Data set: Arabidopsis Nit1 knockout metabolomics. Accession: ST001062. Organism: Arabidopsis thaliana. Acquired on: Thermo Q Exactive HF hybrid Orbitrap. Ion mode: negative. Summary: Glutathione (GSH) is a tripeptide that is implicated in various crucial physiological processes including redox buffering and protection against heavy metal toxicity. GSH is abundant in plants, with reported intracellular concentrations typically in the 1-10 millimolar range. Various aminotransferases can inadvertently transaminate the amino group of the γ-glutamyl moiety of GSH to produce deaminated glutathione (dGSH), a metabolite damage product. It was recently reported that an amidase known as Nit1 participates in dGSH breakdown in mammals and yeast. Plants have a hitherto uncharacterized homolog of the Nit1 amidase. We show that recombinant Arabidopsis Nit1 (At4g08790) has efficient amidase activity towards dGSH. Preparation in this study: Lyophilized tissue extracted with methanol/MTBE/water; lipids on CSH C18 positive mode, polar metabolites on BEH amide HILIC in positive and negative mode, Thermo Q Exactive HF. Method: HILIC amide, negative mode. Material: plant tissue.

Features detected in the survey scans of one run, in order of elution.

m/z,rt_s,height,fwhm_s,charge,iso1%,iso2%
121.0283,81,2.9e5,3,-,-,-
363.0725,81,2.8e5,2,-,-,-
315.0295,81,4.4e6,1,1,11,-
397.0891,81,3.5e6,2,1,18,-
372.0668,81,2.2e6,2,-,-,-
113.9946,81,7.3e5,2,-,-,-
243.0539,81,6.2e5,2,-,-,-
234.0770,81,4.0e5,2,-,-,-
241.1080,81,3.6e5,2,-,-,-
216.0664,81,3.3e5,2,1,12,-
303.0745,81,2.8e5,3,-,-,-
320.0777,81,2.6e5,1,-,-,-
138.0550,81,2.8e6,1,-,-,-
279.0909,81,2.5e6,2,1,9,-
88.9690,81,2.3e6,2,-,-,-
177.0397,81,2.0e6,2,-,-,-
126.9039,81,1.8e6,3,-,-,-
319.0858,81,1.1e6,1,-,-,-
173.0812,81,1.0e6,2,-,-,-
159.0654,81,9.6e5,2,-,-,-
182.0452,81,6.4e5,2,-,-,-
305.1066,81,6.2e5,2,-,-,-
72.9918,81,5.6e5,1,-,-,-
341.1793,81,5.0e5,1,-,-,-
166.0501,81,4.2e5,1,-,-,-
295.1222,81,4.1e5,2,-,-,-
449.1458,81,3.5e5,2,-,-,-
215.0921,81,3.3e5,2,-,-,-
96.9588,81,3.2e5,3,-,-,-
327.1637,81,3.0e5,2,-,-,-
190.0539,81,3.0e5,1,-,-,-
155.0341,81,2.9e5,2,-,-,-
117.0182,82,3.0e6,2,-,-,-
207.0117,82,2.8e6,2,-,-,-
283.9817,82,2.1e6,1,-,-,-
199.0065,82,8.9e5,1,-,-,-
281.1066,82,7.6e5,2,-,-,-
154.9977,82,4.9e5,2,-,-,-
327.9327,82,4.7e5,1,-,-,-
244.0615,82,3.5e6,2,1,15,-
115.0025,82,3.1e6,2,1,4,-
389.1247,82,3.1e6,1,-,-,-
340.0595,82,2.5e6,2,1,19,33
304.0829,82,2.5e6,2,1,17,-
99.0076,82,1.8e6,2,-,-,-
429.1041,82,1.8e6,1,-,-,-
288.9995,82,1.2e6,1,-,-,-
419.1352,82,1.1e6,2,1,23,-
95.0239,82,9.6e5,3,-,-,-
383.0987,82,9.4e5,1,-,-,-
111.0076,82,8.6e5,2,-,-,-
116.0494,82,8.2e5,2,-,-,-
145.0132,82,7.5e5,2,-,-,-
142.9976,82,7.1e5,2,-,-,-
210.0083,82,6.1e5,2,-,-,-
339.9967,82,5.7e5,1,-,-,-
418.0760,82,4.4e5,1,-,-,-
157.0133,82,4.1e5,2,-,-,-
71.0125,82,3.5e5,3,-,-,-
246.0256,82,3.5e5,1,-,-,-
253.0467,82,3.1e5,2,-,-,-
367.0785,83,2.8e6,2,-,-,-
446.0944,83,1.2e6,2,-,-,-
419.0757,83,1.1e6,2,-,-,-
132.8668,83,8.4e5,4,-,-,-
172.0972,83,7.0e5,2,-,-,-
281.1396,83,5.3e5,2,-,-,-
84.0078,83,3.4e5,4,-,-,-
128.9819,83,3.1e6,3,1,5,-
320.0625,83,1.8e6,5,-,-,-
91.0024,83,1.7e6,16,-,-,-
207.0506,83,1.7e6,2,-,-,-
245.0303,83,1.6e6,2,1,10,-
257.0668,83,1.5e6,2,1,12,-
274.9838,83,1.2e6,2,-,-,-
197.8074,83,1.1e6,2,-,-,-
371.0598,83,9.5e5,5,-,-,-
195.8103,83,9.0e5,2,-,-,-
144.0292,83,8.3e5,4,-,-,-
160.8411,83,7.9e5,3,-,-,-
308.0262,83,7.7e5,2,-,-,-
187.8604,83,7.0e5,2,-,-,-
190.9279,83,5.7e5,7,-,-,-
116.9274,83,5.4e5,10,-,-,-
189.8574,83,5.4e5,2,-,-,-
199.8045,83,5.4e5,2,-,-,-
621.4382,83,5.3e5,2,1,41,-
204.0509,83,5.3e5,3,-,-,-
325.9809,83,4.9e5,2,-,-,-
143.0340,83,4.8e5,2,-,-,-
281.0071,83,3.9e5,5,-,-,-
251.0409,83,3.9e5,2,-,-,-
275.0387,83,3.5e5,2,-,-,-
197.0217,83,3.4e5,3,-,-,-
195.0657,83,3.3e5,2,-,-,-
359.0236,83,3.0e5,2,-,-,-
146.9650,83,3.0e5,2,-,-,-
214.8797,83,2.9e5,1,-,-,-
205.0349,84,3.0e6,2,1,7,2
308.0626,84,1.0e6,2,1,11,-
359.0600,84,4.2e5,2,-,-,-
190.0616,84,4.2e5,2,-,-,-
146.9376,84,4.0e5,8,-,-,-
281.0435,84,7.5e5,3,-,-,-
161.0447,84,7.3e5,3,1,6,-
654.1690,84,5.7e5,3,1,32,9
231.9315,85,7.5e5,38,-,-,-
65.6862,85,3.5e5,5,-,-,-
418.0996,85,5.7e5,4,1,16,-
213.0781,85,3.4e5,47,-,-,-
101.0232,86,1.2e6,2,1,5,-
111.0076,86,7.2e5,2,1,6,-
391.0805,86,4.1e5,4,1,17,29
295.0825,86,3.7e5,4,1,13,-
745.5035,86,3.6e5,11,-,-,-
401.1092,86,3.4e5,4,1,16,-
293.0436,87,1.4e6,5,-,-,-
98.0235,87,1.0e6,2,1,4,-
295.0405,87,4.9e5,5,1,12,-
73.0282,87,4.7e5,3,-,-,-
197.0450,87,3.8e5,4,1,10,-
61.9870,87,3.1e6,2,-,-,-
112.9845,87,2.5e6,6,-,-,-
743.4882,87,7.3e5,11,1,44,-
165.0219,87,4.5e5,3,1,6,-
231.0145,87,3.2e5,3,-,-,-
277.1228,88,1.5e6,3,1,11,4
142.9976,88,1.5e6,4,1,5,2
173.0084,88,1.3e6,4,1,8,-
340.1185,88,7.0e5,4,1,11,5
239.0308,88,1.3e6,4,1,10,-
313.0997,88,8.7e5,3,1,11,33
144.9224,88,8.0e5,13,-,-,-
116.9274,88,6.6e5,4,-,-,-
302.0268,88,3.5e5,4,1,12,-
113.0232,89,9.8e5,3,1,5,-
115.9196,89,6.8e5,8,-,-,-
100.9324,90,2.7e6,13,-,-,-
741.4731,90,1.2e6,13,1,42,-
157.0497,90,6.1e5,7,1,9,-
257.8193,90,3.2e5,13,-,-,-
134.8936,90,3.1e5,7,-,-,-
101.9326,90,3.0e5,14,1,8,-
117.0545,90,3.9e6,3,1,6,1
111.0440,90,3.0e6,3,1,7,-
255.8222,90,3.3e5,12,-,-,-
138.0550,90,3.0e5,4,1,10,-
133.0132,90,2.8e5,18,-,-,-
126.9518,91,2.8e5,3,-,-,-
116.9274,91,5.6e5,4,-,-,-
165.0185,91,5.3e5,6,1,9,-
61.9870,92,3.6e6,9,-,-,-
178.0358,92,2.6e6,3,1,6,8
208.9854,92,5.4e5,12,-,-,-
173.0811,92,4.1e5,6,1,11,-
137.0234,93,1.5e6,4,1,8,-
82.9529,93,8.4e5,4,-,-,-
144.0445,93,7.3e5,3,-,-,-
143.0340,93,5.3e5,2,1,8,-
99.0439,93,7.7e5,2,1,5,-
210.0083,94,3.6e5,4,1,7,13
114.0185,94,2.7e5,3,-,-,-
145.0497,94,1.1e6,3,1,6,-
173.0196,94,8.7e5,3,1,6,-
139.0503,94,2.8e5,3,-,-,-
71.0125,95,8.5e5,3,-,-,-
197.0217,95,4.4e5,3,-,-,-
161.0447,96,1.2e6,3,1,7,-
151.0391,96,6.1e5,5,1,8,-
221.0452,96,3.7e5,5,1,12,-
82.9529,96,1.2e6,4,-,-,-
164.0201,96,5.8e5,3,-,-,-
100.0028,97,3.2e5,4,-,-,-
71.0125,97,9.5e5,2,-,-,-
72.9918,97,4.7e5,4,-,-,-
315.0296,97,2.7e5,4,-,-,-
83.0238,98,8.2e5,6,-,-,-
205.0350,98,6.2e5,24,1,7,-
184.0608,98,2.7e6,3,1,8,-
82.9529,98,2.0e6,3,-,-,-
84.9499,98,7.0e5,6,-,-,-
235.9967,98,4.7e5,9,1,9,30
226.0034,98,3.9e5,4,-,-,-
133.0132,98,3.4e5,24,-,-,-
134.8641,99,2.0e6,1,-,-,-
129.0182,99,1.9e6,3,-,-,-
71.0125,99,1.0e6,5,1,4,-
186.1129,99,5.9e5,13,1,9,-
124.0393,100,3.7e5,5,-,-,-
136.8618,100,2.8e6,3,-,-,-
98.9056,100,1.0e6,2,-,-,-
180.9228,100,7.8e5,3,-,-,-
182.9206,100,5.2e5,3,-,-,-
108.9344,100,4.7e5,3,-,-,-
155.8732,100,4.4e5,4,-,-,-
73.0282,100,4.1e5,2,-,-,-
138.8591,100,3.7e5,3,-,-,-
100.9038,100,3.6e5,3,-,-,-
103.0389,101,3.6e6,2,1,4,-
91.0024,101,1.8e6,9,-,-,-
232.7637,101,1.1e6,2,-,-,-
234.7613,101,8.0e5,2,-,-,-
169.8332,101,7.7e5,4,-,-,-
167.8359,101,6.7e5,4,-,-,-
230.7661,101,6.3e5,2,-,-,-
223.7980,101,3.7e5,2,-,-,-
171.8307,101,3.6e5,4,-,-,-
159.0654,101,1.5e6,3,1,6,-
82.9529,101,1.2e6,4,-,-,-
100.9324,101,1.1e6,3,-,-,-
155.0341,101,4.1e5,8,-,-,-
84.9499,102,4.4e5,3,-,-,-
175.0240,102,1.3e6,8,1,8,-
137.0346,102,1.3e6,5,1,7,-
267.0279,102,5.7e5,5,1,12,32
61.9870,103,3.8e6,5,-,-,-
196.0246,103,1.6e6,3,1,10,-
116.9274,103,5.2e5,10,-,-,-
152.0344,103,2.7e5,8,1,9,-
61.9870,104,4.6e6,3,-,-,-
207.0506,104,1.7e6,4,1,8,2
197.8074,104,1.2e6,16,1,2,47
71.0125,104,9.9e5,6,-,-,-
195.8103,104,9.4e5,16,-,-,-
197.0217,104,4.3e5,14,-,-,-
171.0113,104,4.9e5,7,1,8,-
297.1379,105,3.2e5,10,1,15,-
100.9324,105,2.0e6,16,-,-,-
320.0778,105,6.0e5,5,1,23,-
260.0566,105,3.2e5,5,1,15,-
61.9870,106,4.4e6,3,-,-,-
115.9195,106,5.0e5,11,-,-,-
89.0232,106,3.4e5,27,-,-,-
103.0389,107,1.6e6,3,1,5,-
144.9225,107,6.1e5,18,-,-,-
323.1350,108,8.2e5,5,1,15,-
116.9274,108,5.5e5,3,-,-,-
389.1246,108,4.3e5,7,1,24,-
313.1066,108,3.5e5,4,1,16,31
111.0440,108,3.0e5,5,1,7,-
171.0655,109,3.5e5,4,1,9,-
111.0076,110,5.4e5,3,-,-,-
203.0015,110,2.6e5,5,-,-,-
237.0615,110,2.7e6,11,1,8,2
227.0325,110,2.1e6,10,1,8,34
129.0182,110,1.8e6,4,-,-,-
159.0290,110,1.4e6,3,1,8,-
223.0358,110,1.1e6,5,1,10,-
161.0447,110,8.2e5,11,-,-,-
208.9854,110,7.6e5,13,1,7,35
160.8411,110,6.7e5,15,-,-,-
99.0076,110,6.5e5,14,-,-,-
162.8382,110,6.5e5,15,-,-,-
257.8193,110,5.7e5,14,-,-,-
116.9274,110,5.1e5,2,-,-,-
142.9976,110,4.2e5,14,1,8,-
226.9962,110,2.9e5,14,-,-,-
61.9870,111,4.6e6,4,-,-,-
191.0555,111,1.3e6,8,1,7,-
219.0143,111,1.2e6,31,1,8,-
255.8222,111,5.5e5,14,-,-,-
127.0026,111,2.9e5,20,1,9,-
111.0076,111,5.2e5,4,-,-,-
110.9746,111,3.6e5,2,-,-,-
61.9871,112,4.1e6,2,-,-,-
551.1778,112,3.2e5,10,1,31,-
91.0024,112,1.6e6,8,-,-,-
61.9870,114,4.7e6,3,-,-,-
110.9746,114,2.3e6,3,-,-,-
132.8668,114,1.7e6,6,-,-,-
166.0501,114,3.7e5,12,-,-,-
183.0059,115,3.2e6,3,1,7,33
165.0185,115,7.4e5,10,1,11,-
141.0183,115,4.1e5,9,-,-,-
193.0348,115,3.4e6,7,1,8,-
147.0289,115,3.4e6,4,1,6,1
299.0905,115,2.9e5,3,1,15,34
591.1731,115,2.8e5,3,-,-,-
115.0025,116,5.6e5,6,-,-,-
187.8604,116,9.1e5,3,-,-,-
415.1978,116,5.0e5,4,1,25,-
189.8574,116,4.9e5,3,-,-,-
162.9390,116,3.5e5,1,-,-,-
309.1194,117,1.7e6,4,1,14,2
214.8796,117,1.8e6,4,1,3,33
91.0024,117,1.7e6,3,-,-,-
388.0745,118,3.1e5,3,1,18,-
326.1094,118,1.6e6,4,1,13,-
132.8668,118,1.5e6,6,-,-,-
301.1195,118,9.2e5,4,1,19,-
294.0470,118,5.1e5,6,1,12,-
221.8744,118,5.1e5,6,-,-,-
364.1154,119,1.8e6,4,1,17,-
223.8722,119,3.5e5,6,-,-,-
100.9324,119,1.1e6,18,-,-,-
91.0024,119,1.7e6,2,-,-,-
248.9218,120,4.7e5,11,-,-,-
210.0251,121,1.6e6,9,1,5,-
134.8936,121,4.1e5,9,-,-,-
460.0737,121,2.9e5,5,-,-,-
91.0024,121,1.6e6,23,-,-,-
852.2589,121,1.5e6,9,1,46,13
124.9829,121,3.0e5,4,-,-,-
63.9912,122,2.3e6,3,-,-,-
145.0496,123,6.9e5,3,-,-,-
161.9127,124,2.2e6,6,-,-,-
61.5803,125,3.5e5,2,-,-,-
463.1462,125,2.4e6,6,1,27,-
128.0342,125,2.0e6,15,-,-,-
236.0047,125,9.6e5,22,-,-,-
360.0940,125,9.6e5,5,-,-,-
362.0730,125,8.4e5,4,-,-,-
110.9745,125,6.6e5,12,-,-,-
254.0154,125,6.1e5,11,-,-,-
151.0060,125,5.0e5,3,-,-,-
134.8641,125,4.5e5,4,-,-,-
191.0191,127,6.7e5,33,-,-,-
87.0075,127,5.0e5,3,-,-,-
369.0942,127,3.6e5,3,-,-,-
415.0998,129,4.7e6,5,1,16,3
430.1721,129,1.5e6,5,1,27,-
265.9121,129,1.0e6,5,-,-,-
61.3951,129,7.6e5,5,-,-,-
239.0924,129,4.9e5,3,-,-,-
579.1474,129,2.8e5,5,-,-,-
398.1096,129,2.7e5,4,-,-,-
62.5860,129,8.8e5,8,-,-,-
446.1309,129,4.8e5,5,-,-,-
306.0104,130,3.2e5,3,-,-,-
161.9127,131,3.5e6,12,-,-,-
116.9274,131,5.6e5,2,-,-,-
299.8924,131,4.2e5,11,-,-,-
451.0705,131,2.9e5,4,-,-,-
497.1704,131,2.7e5,4,-,-,-
431.1923,131,2.0e6,5,-,-,-
147.0289,131,1.7e6,8,-,-,-
112.0454,131,8.5e5,5,-,-,-
329.0879,131,7.2e5,4,-,-,-
112.0479,131,4.8e5,4,-,-,-
242.8992,131,4.6e5,2,-,-,-
175.0434,131,3.3e5,3,-,-,-
101.0232,131,3.0e5,5,-,-,-
61.3962,132,6.8e5,7,-,-,-
155.8732,132,4.1e5,3,-,-,-
89.0231,133,4.5e5,3,-,-,-
247.8923,133,3.8e5,3,-,-,-
743.4853,133,3.6e5,2,-,-,-
186.9051,133,4.7e6,5,-,-,-
248.8936,133,3.4e6,12,-,-,-
159.8859,133,3.3e6,12,-,-,-
188.9033,133,2.1e6,5,-,-,-
161.8837,133,1.8e6,5,-,-,-
250.8918,133,1.7e6,4,-,-,-
110.9745,133,7.2e5,5,-,-,-
163.8812,133,5.3e5,3,-,-,-
174.0400,134,3.5e6,9,-,-,-
237.0363,134,1.9e6,13,-,-,-
87.0075,134,1.6e6,14,-,-,-
359.0784,134,1.2e6,5,-,-,-
84.0078,134,8.9e5,4,-,-,-
61.5802,134,7.1e5,6,-,-,-
383.0737,134,3.5e5,6,-,-,-
62.3977,134,6.7e5,3,-,-,-
433.1912,136,1.2e6,6,-,-,-
741.4722,136,3.2e5,4,-,-,-
420.1515,136,2.2e6,4,1,17,-
209.9486,137,4.0e5,6,-,-,-
410.1671,137,6.8e5,7,-,-,-
446.1672,138,8.6e5,4,-,-,-
448.1100,140,1.8e6,11,1,27,-
396.1050,140,3.1e6,5,1,20,-
200.0195,140,8.1e5,8,-,-,-
115.9195,140,6.7e5,2,-,-,-
442.0929,140,3.7e5,5,-,-,-
293.1667,144,8.1e5,2,-,-,-
173.0084,144,6.1e5,3,-,-,-
162.9129,144,5.5e5,12,-,-,-
62.5874,145,1.5e6,10,-,-,-
61.3948,145,1.5e6,5,-,-,-
182.0452,145,1.3e6,5,-,-,-
175.0240,145,7.7e5,4,-,-,-
424.1368,145,7.6e5,3,-,-,-
116.9274,145,6.8e5,3,-,-,-
269.0305,145,2.7e5,3,-,-,-
412.0821,146,7.6e5,4,-,-,-
406.0991,146,5.5e5,5,-,-,-
263.0158,149,1.9e6,25,-,-,-
175.0241,149,7.4e5,3,-,-,-
399.1047,149,7.4e5,2,-,-,-
254.0156,150,6.6e5,3,-,-,-
116.9274,150,5.8e5,5,-,-,-
506.1517,151,4.4e5,5,-,-,-
430.1719,151,2.8e5,6,-,-,-
286.8968,152,6.4e5,5,-,-,-
282.9025,152,6.0e5,3,-,-,-
305.0823,153,4.3e5,5,-,-,-
425.0689,153,3.1e6,15,-,-,-
346.0781,153,2.9e6,6,1,20,-
336.0575,155,2.3e6,5,-,-,-
415.0999,155,7.9e5,4,-,-,-
